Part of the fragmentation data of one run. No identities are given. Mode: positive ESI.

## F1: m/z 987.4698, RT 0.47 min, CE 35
126.140/0.63
127.028/0.58
141.138/0.77
174.154/0.71
209.166/0.74
261.023/0.91
366.143/1.00
472.547/0.94
496.880/0.84
961.658/0.93

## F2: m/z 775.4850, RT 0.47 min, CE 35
89.060/0.29
133.086/1.00
149.157/0.37
151.029/0.41
335.697/0.47
369.786/0.46
719.356/0.59

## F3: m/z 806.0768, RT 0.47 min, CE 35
89.060/1.00
133.086/0.61
172.067/0.54
187.139/0.55
259.257/0.53
321.168/0.56
341.698/0.58
384.258/0.52
567.989/0.56
782.858/0.57

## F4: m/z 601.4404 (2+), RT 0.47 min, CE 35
113.158/0.04
115.959/0.05
133.086/0.29
173.460/1.00
177.112/0.18
417.258/0.10
579.438/0.07
585.447/0.10
791.796/0.08

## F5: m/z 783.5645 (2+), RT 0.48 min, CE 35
135.815/0.05
151.750/0.04
173.460/1.00
176.442/0.05
262.363/0.05
430.137/0.06
553.338/0.06
1201.916/0.08
1248.810/0.07
1521.045/0.09

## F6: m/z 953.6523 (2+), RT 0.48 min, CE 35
164.878/0.10
173.461/1.00
210.976/0.12
324.479/0.12
593.270/0.14
761.543/0.16
904.646/0.14
1834.213/0.15

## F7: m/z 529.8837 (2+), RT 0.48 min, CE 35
133.086/0.13
173.463/1.00
412.723/0.12
458.128/0.11
476.633/0.11
594.545/0.11
598.847/0.13
649.447/0.11
707.902/0.11
961.613/0.12

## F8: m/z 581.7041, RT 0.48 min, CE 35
74.017/0.65
76.049/0.65
89.060/1.00
95.088/0.70
172.013/0.97
186.843/0.73
412.821/0.81
413.500/0.69
474.252/0.79
520.836/0.79

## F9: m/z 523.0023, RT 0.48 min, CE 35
89.060/1.00
91.974/0.49
133.086/0.49
150.978/0.49
368.936/0.47
401.107/0.47

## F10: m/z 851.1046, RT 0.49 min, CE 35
89.060/0.52
90.945/0.43
109.914/0.50
152.010/0.77
188.823/0.81
196.966/0.75
676.260/1.00
772.909/0.85

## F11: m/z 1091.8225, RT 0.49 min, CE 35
104.093/0.57
107.912/0.46
110.911/0.49
162.987/0.61
203.880/0.77
475.182/0.97
578.528/0.96
706.620/0.87
803.941/1.00

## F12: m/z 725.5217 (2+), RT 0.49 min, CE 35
133.086/0.50
173.459/1.00
177.112/0.24
221.138/0.10
278.406/0.10
327.202/0.10
342.345/0.10
727.029/0.15
992.475/0.11
1277.656/0.10

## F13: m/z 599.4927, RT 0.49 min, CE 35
89.060/1.00
126.054/0.33
133.086/0.87
137.114/0.35
168.985/0.32
251.925/0.33
356.924/0.35
569.133/0.34
599.493/0.83

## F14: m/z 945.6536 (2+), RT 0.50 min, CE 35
173.456/0.85
173.465/1.00
245.530/0.32
295.752/0.29
375.327/0.32
652.683/0.34
837.526/0.35
920.552/0.33
954.624/0.36
1493.951/0.33

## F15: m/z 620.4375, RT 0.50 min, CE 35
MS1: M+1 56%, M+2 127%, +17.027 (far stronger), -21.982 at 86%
89.060/0.31
97.131/0.16
121.065/0.14
133.086/0.29
165.091/0.15
177.112/0.22
277.216/0.26
524.920/0.16
603.408/0.18
620.441/1.00

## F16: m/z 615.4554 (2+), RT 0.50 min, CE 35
113.608/0.12
124.788/0.12
133.085/0.20
136.286/0.11
164.057/0.14
173.463/1.00
177.672/0.13
208.813/0.14
292.320/0.16
882.383/0.16

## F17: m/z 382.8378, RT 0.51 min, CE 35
68.929/0.10
103.907/0.11
115.075/0.19
123.920/0.11
164.921/1.00
176.808/0.11
181.170/0.11
191.926/0.10
201.218/0.10
284.870/0.11

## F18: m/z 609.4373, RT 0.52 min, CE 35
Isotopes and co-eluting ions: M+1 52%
89.060/1.00
337.098/0.43
386.404/0.46
410.371/0.44
446.978/0.42

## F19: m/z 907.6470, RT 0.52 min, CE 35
121.832/0.61
165.198/0.84
166.830/0.73
167.039/0.81
190.922/0.87
238.099/0.98
332.872/0.80
372.203/0.87
507.587/0.90
674.163/1.00

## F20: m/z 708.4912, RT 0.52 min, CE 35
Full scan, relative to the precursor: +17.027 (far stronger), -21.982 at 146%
89.060/0.24
131.167/0.15
133.087/0.22
227.202/0.19
439.207/0.51
495.271/0.66
551.330/0.36
607.394/0.31
663.460/0.64
708.500/1.00

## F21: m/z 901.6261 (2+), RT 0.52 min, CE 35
173.458/1.00
173.468/0.21
173.502/0.07
258.644/0.07
296.795/0.07
314.814/0.07
396.264/0.07
1033.311/0.07
1248.875/0.08
1416.345/0.09

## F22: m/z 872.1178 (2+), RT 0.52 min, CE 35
143.209/0.11
173.463/1.00
356.007/0.12
428.789/0.15
442.695/0.14
536.464/0.13
574.201/0.14

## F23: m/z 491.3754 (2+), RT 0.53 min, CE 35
133.086/0.60
173.460/1.00
177.112/0.32
221.138/0.16
288.922/0.18
294.225/0.16
378.847/0.16
384.236/0.21
589.425/0.16
791.429/0.17

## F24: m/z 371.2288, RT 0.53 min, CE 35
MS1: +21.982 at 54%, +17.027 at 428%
62.945/0.40
101.060/0.74
111.044/1.00
129.055/0.55
129.908/0.44
199.204/0.51
253.073/0.43
311.678/0.49

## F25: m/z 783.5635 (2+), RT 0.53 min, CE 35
145.738/0.10
156.590/0.09
157.118/0.08
171.098/0.08
173.455/0.37
173.464/1.00
185.275/0.08
358.342/0.11
654.018/0.11
1054.435/0.12

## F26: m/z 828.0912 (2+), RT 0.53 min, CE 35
166.850/0.07
173.454/0.20
173.463/1.00
200.376/0.07
321.684/0.08
462.127/0.09
725.242/0.07
883.768/0.09
1116.454/0.08
1210.476/0.08

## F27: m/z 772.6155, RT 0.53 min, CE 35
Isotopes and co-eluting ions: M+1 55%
89.060/0.75
98.986/0.54
124.953/0.57
133.086/0.99
148.074/0.77
191.809/0.77
223.069/0.84
223.186/0.76
605.599/1.00
748.248/0.93

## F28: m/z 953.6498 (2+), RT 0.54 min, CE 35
161.948/0.15
173.458/1.00
173.467/0.22
176.071/0.15
201.604/0.18
207.955/0.17
260.469/0.16
576.937/0.17
1267.730/0.23
1628.202/0.26

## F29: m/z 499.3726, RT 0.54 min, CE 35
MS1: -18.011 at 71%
89.060/1.00
90.976/0.49
105.070/0.38
107.110/0.37
133.086/0.47
224.856/0.38
294.880/0.56
350.904/0.41
377.331/0.43

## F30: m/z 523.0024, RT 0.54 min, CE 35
89.060/1.00
193.935/0.54
228.261/0.47
450.896/0.49

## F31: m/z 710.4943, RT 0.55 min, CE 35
87.044/0.65
89.060/1.00
131.066/0.41
133.087/0.85
138.172/0.36
253.243/0.37
258.300/0.36
333.090/0.38
391.810/0.36
409.823/0.47

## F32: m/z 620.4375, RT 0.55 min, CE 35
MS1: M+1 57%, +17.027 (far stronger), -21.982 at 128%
82.106/0.10
89.060/0.33
133.086/0.31
192.086/0.12
233.190/0.20
277.217/0.29
399.881/0.10
587.811/0.12
603.412/0.39
620.441/1.00

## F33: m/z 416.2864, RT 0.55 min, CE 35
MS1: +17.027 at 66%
69.089/0.67
89.060/0.73
115.933/0.75
133.086/1.00
346.391/0.82
351.347/0.75

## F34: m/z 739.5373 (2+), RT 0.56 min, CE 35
147.342/0.21
147.351/0.24
147.361/0.44
147.370/0.19
173.460/1.00
314.563/0.15
463.530/0.19
501.664/0.15
614.596/0.14
843.079/0.14

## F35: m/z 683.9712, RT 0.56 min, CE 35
232.924/0.92
281.311/0.90
419.727/0.93
422.146/1.00
501.890/1.00

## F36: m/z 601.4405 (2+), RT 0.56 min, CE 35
133.086/0.29
145.203/0.08
173.462/1.00
177.112/0.14
182.482/0.08
417.261/0.12
476.076/0.08
501.927/0.09
527.009/0.11
585.454/0.11

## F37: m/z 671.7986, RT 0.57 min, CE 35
87.044/0.44
89.060/1.00
90.088/0.33
133.086/0.89
205.207/0.34
397.981/0.33
416.285/0.34
448.220/0.37
498.896/0.33
631.834/0.34

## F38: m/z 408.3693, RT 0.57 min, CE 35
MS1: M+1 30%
89.060/0.67
103.039/0.32
134.085/0.35
159.820/0.30
164.921/0.45
195.123/1.00
196.126/0.47
242.219/0.44
264.238/0.34

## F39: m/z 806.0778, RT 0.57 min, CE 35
89.060/1.00
133.086/0.65
192.912/0.44
245.870/0.46
260.758/0.45
470.385/0.52
523.968/0.52
734.023/0.44
802.379/0.53
802.774/0.50

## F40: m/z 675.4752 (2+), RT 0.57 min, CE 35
133.086/0.08
173.459/1.00
263.967/0.08
308.891/0.09
416.756/0.09
449.272/0.10
497.212/0.09
504.173/0.09
655.921/0.09
679.429/0.09

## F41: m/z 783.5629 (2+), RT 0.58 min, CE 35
173.460/1.00
277.738/0.07
345.830/0.08
365.420/0.07
647.392/0.07
698.398/0.10
965.534/0.08
1130.070/0.09
1266.740/0.08
1522.063/0.17

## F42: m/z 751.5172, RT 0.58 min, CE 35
101.057/0.05
112.941/0.05
115.131/0.06
123.938/0.06
238.813/0.07
253.835/0.08
270.265/0.07
290.810/0.07
345.378/0.07
751.518/1.00

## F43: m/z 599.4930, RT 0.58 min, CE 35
89.060/1.00
133.086/0.49
177.112/0.30
216.121/0.33
225.900/0.29
397.093/0.32
408.336/0.26
414.770/0.34
579.441/0.37
599.493/0.78

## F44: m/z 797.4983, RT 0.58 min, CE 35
100.903/0.46
141.060/0.59
166.993/0.76
169.962/0.80
305.715/0.87
344.999/0.93
371.995/0.82
507.613/0.93
794.125/1.00

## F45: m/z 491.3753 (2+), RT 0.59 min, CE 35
133.086/0.37
147.345/0.22
147.355/0.41
147.365/0.31
147.375/0.17
173.462/1.00
288.922/0.21
469.803/0.18
493.313/0.40
729.943/0.17

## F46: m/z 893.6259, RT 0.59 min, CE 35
107.880/0.60
110.134/0.60
117.969/0.76
133.086/0.81
159.906/0.65
185.895/0.83
325.340/0.95
372.269/1.00
559.022/0.94
570.293/0.90

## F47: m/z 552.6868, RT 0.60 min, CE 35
89.060/1.00
133.086/0.67
168.010/0.42
177.112/0.43
183.817/0.39
196.116/0.41
202.785/0.38
222.938/0.47
251.716/0.50
357.070/0.47

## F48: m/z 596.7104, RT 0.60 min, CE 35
89.060/1.00
109.104/0.38
133.086/0.56
153.814/0.40
177.112/0.46
179.190/0.40
306.980/0.38
335.010/0.38
511.899/0.38
582.390/0.50

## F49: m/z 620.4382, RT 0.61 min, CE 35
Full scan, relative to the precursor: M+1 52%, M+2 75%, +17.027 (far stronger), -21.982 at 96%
89.060/0.19
121.065/0.14
133.086/0.32
177.112/0.25
277.216/0.15
486.944/0.12
490.838/0.12
491.287/0.12
603.411/0.33
620.442/1.00

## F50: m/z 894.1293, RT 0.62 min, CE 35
103.058/0.54
112.861/0.61
123.837/0.64
184.047/0.71
244.096/0.86
253.070/0.92
430.883/0.93
644.881/1.00
701.098/0.84

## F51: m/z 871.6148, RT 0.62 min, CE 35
99.948/0.48
108.901/0.57
115.883/0.50
149.186/0.80
218.981/0.90
293.218/0.96
300.840/1.00
407.181/0.86
653.295/0.89

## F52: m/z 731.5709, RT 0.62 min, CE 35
89.060/0.75
133.086/0.65
299.824/0.33
315.874/0.36
377.215/0.36
380.826/0.33
475.296/0.35
639.922/0.38
700.885/0.40
731.576/1.00

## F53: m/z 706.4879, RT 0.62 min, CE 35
82.915/0.74
89.060/0.78
123.991/0.84
213.790/0.97
335.021/0.85
487.800/1.00
518.909/0.87
685.864/0.90

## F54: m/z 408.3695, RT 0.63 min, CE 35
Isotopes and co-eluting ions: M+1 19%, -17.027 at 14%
89.060/1.00
96.865/0.46
195.123/0.56
196.126/0.72
211.796/0.54
287.754/0.45
300.776/0.45
343.080/0.43

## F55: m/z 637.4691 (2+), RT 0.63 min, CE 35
173.458/1.00
173.467/0.24
269.193/0.13
692.955/0.12
711.096/0.11
716.188/0.12
739.995/0.12
777.700/0.11
963.380/0.11
1156.073/0.12

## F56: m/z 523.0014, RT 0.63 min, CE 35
89.060/0.33
106.430/0.21
135.392/0.22
147.336/0.21
147.344/0.21
147.354/0.65
147.365/0.54
147.373/0.23
173.457/1.00
173.466/0.61

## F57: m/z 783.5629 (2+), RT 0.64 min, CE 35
156.651/0.09
173.461/1.00
177.112/0.12
300.000/0.11
372.080/0.10
1233.916/0.14

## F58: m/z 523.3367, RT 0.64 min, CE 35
81.963/0.61
89.060/0.80
129.112/0.84
133.086/1.00
187.817/0.61
232.969/0.58
260.790/0.58
262.887/0.57
433.479/0.63

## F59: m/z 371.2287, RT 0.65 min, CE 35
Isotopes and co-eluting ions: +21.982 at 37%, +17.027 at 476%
101.060/1.00
129.054/0.91
147.065/0.88
148.167/0.54
158.814/0.55
211.901/0.58
325.778/0.60

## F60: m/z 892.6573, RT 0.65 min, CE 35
100.058/0.67
133.086/0.96
181.085/0.70
181.866/0.71
185.151/0.84
203.019/0.81
314.340/0.93
402.651/1.00
627.820/0.98
892.658/0.94

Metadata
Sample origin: Homo sapiens
MS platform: Obitrap ID-X Tribrid
Method: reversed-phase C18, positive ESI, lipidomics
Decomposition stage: Fresh
Material: tibial bone
Clinical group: deceased body donor
Time: 2-10 days (fresh, pre-placement)
Dataset: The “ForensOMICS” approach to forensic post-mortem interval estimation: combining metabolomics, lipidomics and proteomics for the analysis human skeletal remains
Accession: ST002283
